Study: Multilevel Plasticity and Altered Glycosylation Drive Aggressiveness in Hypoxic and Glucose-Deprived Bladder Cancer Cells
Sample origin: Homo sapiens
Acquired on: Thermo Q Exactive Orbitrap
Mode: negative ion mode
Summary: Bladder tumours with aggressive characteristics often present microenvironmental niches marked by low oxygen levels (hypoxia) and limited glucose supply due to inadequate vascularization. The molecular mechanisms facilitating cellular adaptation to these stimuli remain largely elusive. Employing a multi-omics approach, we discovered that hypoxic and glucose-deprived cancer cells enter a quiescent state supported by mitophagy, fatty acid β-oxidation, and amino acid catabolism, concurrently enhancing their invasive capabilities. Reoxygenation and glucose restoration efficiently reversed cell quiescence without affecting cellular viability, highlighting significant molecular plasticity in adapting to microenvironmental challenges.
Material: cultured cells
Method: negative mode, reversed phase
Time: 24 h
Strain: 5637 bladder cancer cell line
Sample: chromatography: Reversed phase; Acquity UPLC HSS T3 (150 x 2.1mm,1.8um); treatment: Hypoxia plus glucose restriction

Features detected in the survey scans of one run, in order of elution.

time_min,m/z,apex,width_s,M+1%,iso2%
15.31,167.9314,1.4e5,20,-,-
15.31,351.2529,6.3e4,16,-,-
15.31,168.9808,6.1e4,49,-,-
15.31,223.0287,6.1e4,72,-,-
15.31,154.9650,5.0e4,20,-,-
15.33,137.8911,4.6e5,19,-,-
15.33,119.9461,3.5e5,19,-,-
15.33,156.0045,2.2e5,335,-,-
15.33,162.9394,1.9e5,19,-,-
15.33,569.4556,1.7e5,9,39,-
15.33,129.9906,1.1e5,20,-,-
15.33,368.2431,7.7e4,19,-,-
15.33,174.0016,6.8e4,92,-,-
15.33,370.9961,6.0e4,37,-,-
15.33,269.2494,5.4e4,52,-,-
15.33,199.1703,5.1e4,56,-,-
15.33,187.0373,4.9e4,16,-,-
15.35,773.5375,1.7e5,134,-,-
15.35,121.9432,1.1e5,19,-,-
15.35,112.0143,8.2e4,43,-,-
15.35,133.0147,7.9e4,8,-,-
15.35,291.9280,7.7e4,17,-,-
15.35,223.8647,7.4e4,75,-,-
15.35,522.3242,6.5e4,16,-,-
15.35,107.9194,6.0e4,49,-,-
15.35,136.9907,5.8e4,49,-,-
15.35,340.2134,5.8e4,9,-,-
15.35,182.9851,5.3e4,8,-,-
15.35,148.0255,4.8e4,33,-,-
15.35,116.9234,4.6e4,11,-,-
15.35,235.0652,4.5e4,11,-,-
15.35,169.9283,4.4e4,11,-,-
15.37,159.0419,1.9e5,335,-,-
15.37,256.2370,1.1e5,216,-,-
15.37,134.8893,7.0e4,16,-,-
15.37,146.9604,6.6e4,11,-,-
15.37,152.9858,4.7e4,28,-,-
15.37,117.9242,4.7e4,27,-,-
15.37,175.0249,4.7e4,20,-,-
15.40,775.5537,1.3e5,99,-,-
